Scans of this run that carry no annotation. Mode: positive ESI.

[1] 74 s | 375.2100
mass/charge	I(rel)
357.104	100
317.219	40
357.997	34
276.996	30
331.211	18
260.235	16
333.083	16
330.279	15
315.108	13
358.989	12
173.185	12
117.023	11
303.207	8
331.924	8
312.183	8
123.064	8
313.987	7
271.017	6

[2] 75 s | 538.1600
mass/charge	I(rel)
301.058	100
299.061	94
149.044	82
417.033	77
283.047	54
281.050	51
300.062	43
167.055	30
346.973	26
361.025	24
282.051	22
151.041	19
416.034	13
344.975	12
415.035	12
221.083	12
223.066	11
359.028	11

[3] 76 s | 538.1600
mass/charge	I(rel)
521.169	100
505.177	34
283.089	13
520.232	7
282.064	5
281.056	5

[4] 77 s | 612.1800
mass/charge	I(rel)
357.066	100
355.069	59
356.069	36
221.084	29
285.009	26
149.044	23
287.005	21
239.094	19
299.061	19
301.057	17
402.980	14
223.080	13
417.032	13
286.010	11
281.051	10
420.993	10
167.055	10
222.084	8

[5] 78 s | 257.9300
mass/charge	I(rel)
257.932	100
223.132	9
233.898	8
234.899	8
113.059	7
106.910	7
129.094	6
241.149	6
104.027	5
173.028	5
222.010	5

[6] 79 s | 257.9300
mass/charge	I(rel)
241.202	100
216.977	60
216.039	24
239.106	22
240.083	19
198.150	17
197.229	7
235.017	7
111.027	7
173.186	6
213.047	6
212.166	6
223.260	6
211.184	5
215.021	5
209.117	4
199.106	4
169.143	4

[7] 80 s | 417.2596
mass/charge	I(rel)
399.138	100
356.878	80
319.125	31
328.980	24
400.186	24
360.081	14
376.660	13
382.271	13
358.000	12
373.220	12
374.914	10
354.942	10
385.153	10
294.972	8
400.981	8
271.180	7
253.176	7
336.138	7

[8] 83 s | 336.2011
mass/charge	I(rel)
318.352	100
319.185	93
294.880	46
301.157	36
277.064	27
201.162	14
294.008	11
287.169	10
309.054	10
262.143	10
251.087	10
259.242	10
276.045	9
113.087	8
141.010	8
264.865	7
269.150	7
186.012	7

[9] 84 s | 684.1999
mass/charge	I(rel)
359.027	100
355.069	54
341.017	42
429.087	38
221.084	35
225.042	26
149.044	25
285.009	21
299.060	17
239.094	17
281.050	12
167.055	9
223.063	7
418.993	7
400.982	6
475.001	6

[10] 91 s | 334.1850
mass/charge	I(rel)
316.958	100
167.174	20
299.186	19
101.087	15
171.137	15
149.147	14
115.090	12
274.913	11
274.061	10
141.180	10
109.101	9
270.117	9
271.229	8
292.850	8
97.112	8
241.221	7
215.972	7
157.186	6

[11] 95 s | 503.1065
mass/charge	I(rel)
281.128	100
484.854	42
341.187	40
415.161	39
485.916	32
405.113	32
221.117	17
443.105	16
494.549	15
430.047	13
413.046	12
358.975	11
399.407	10
386.853	10
444.243	8
459.197	7
299.023	7
466.971	6

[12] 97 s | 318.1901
mass/charge	I(rel)
301.171	100
157.059	31
300.063	26
220.021	21
260.185	19
115.031	14
291.345	11
276.963	11
273.093	11
129.079	9
225.266	8
209.161	8
230.168	8
143.094	7
276.268	7
144.879	6
302.263	6
243.128	6

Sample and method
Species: Homo sapiens
Acquired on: LTQ Orbitrap Velos
Time: 12 h
Method: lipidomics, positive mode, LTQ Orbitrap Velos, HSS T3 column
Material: primary human airway epithelial cells
Treatment: mock infection
Extract: MPLEx chloroform/methanol, organic phase
Dataset: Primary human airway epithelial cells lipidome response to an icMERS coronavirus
